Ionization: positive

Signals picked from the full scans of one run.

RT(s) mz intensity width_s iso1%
664 111.981 1.8e1 7 -
664 204.978 6.1e0 2 -
664 122.957 4.1e0 3 -
664 102.128 7.1e0 7 -
665 139.990 3.0e1 4 -
665 110.519 6.0e0 3 -
665 111.520 2.3e1 14 -
665 140.994 2.0e1 12 -
665 199.984 6.3e0 6 -
665 355.287 3.0e0 6 -
666 505.263 3.0e1 7 -
666 115.967 1.8e1 5 -
666 112.517 1.6e1 3 -
667 633.199 2.1e1 5 -
667 637.202 1.2e1 8 -
667 165.988 9.1e0 4 -
667 114.018 7.1e0 4 -
667 130.003 6.5e0 4 -
667 479.294 3.9e1 5 -
667 527.239 1.2e1 6 -
667 101.507 7.1e0 4 -
667 1353.415 5.1e0 4 -
668 111.518 2.3e1 3 -
668 109.023 4.1e0 5 -
668 184.987 3.0e1 13 -
668 241.884 1.6e1 3 -
669 241.888 2.0e1 8 -
669 223.988 1.0e1 6 -
669 139.988 3.2e1 5 -
669 130.967 2.9e1 14 -
669 334.241 1.7e1 5 -
670 100.014 1.0e1 17 -
670 634.199 8.6e0 3 -
670 633.207 2.4e1 5 -
670 278.225 1.8e1 4 -
670 142.989 9.6e0 4 -
670 288.635 8.1e0 4 -
671 143.958 2.2e1 7 -
671 171.996 9.3e0 3 -
671 143.962 2.6e1 10 -
671 635.193 2.3e1 10 -
672 113.016 1.8e1 11 -
672 1353.376 7.1e0 3 -
672 262.227 5.1e0 5 -
672 101.506 7.1e0 3 -
672 521.904 3.0e0 4 -
673 137.965 5.2e0 6 -
673 497.309 2.2e1 4 -
674 139.991 3.8e1 5 -
674 101.067 6.1e0 3 -
674 505.255 3.7e1 3 -
674 537.293 2.1e1 6 -
674 140.998 1.7e1 13 -
674 482.330 8.4e0 4 -
675 337.278 1.4e1 4 -
675 696.427 6.1e0 4 -
675 117.960 9.1e0 4 -
675 338.269 6.1e0 12 -
676 169.978 1.1e1 7 -
676 144.981 6.1e0 7 -
676 261.216 1.6e1 8 -
676 532.356 1.4e1 7 -
676 1015.079 6.1e0 5 -
677 506.259 1.6e1 5 -
677 101.077 1.1e1 5 -
677 561.192 2.4e1 4 -
677 354.276 1.5e1 5 -
677 156.994 7.1e0 7 -
678 527.235 3.5e1 5 -
678 558.171 2.4e1 7 -
678 112.515 1.6e1 5 -
678 259.208 2.2e1 7 -
678 619.242 7.1e0 7 -
679 334.249 3.6e1 7 -
679 145.951 8.1e0 7 -
679 128.956 3.5e1 5 -
679 114.013 8.1e0 5 -
680 158.003 1.3e1 6 -
680 507.275 3.1e1 7 -
680 596.294 1.0e1 4 -
680 130.013 8.1e0 3 -
681 115.963 2.2e1 6 -
681 113.014 1.4e1 4 -
681 138.979 6.4e0 6 -
682 452.241 2.1e1 5 -
682 169.987 7.1e0 4 -
682 541.274 3.0e0 2 -
682 139.992 3.8e1 8 -
682 596.314 2.0e1 7 -
683 139.987 3.4e1 9 -
683 480.289 2.1e1 7 -
683 101.009 7.1e0 7 -
683 102.125 6.1e0 6 -
683 581.287 1.3e1 5 -
683 309.205 8.1e0 8 -
683 564.182 4.1e0 3 -
684 143.960 2.4e1 3 -
684 460.285 1.1e1 3 -
684 159.984 6.1e0 3 -
684 619.238 1.7e1 4 -
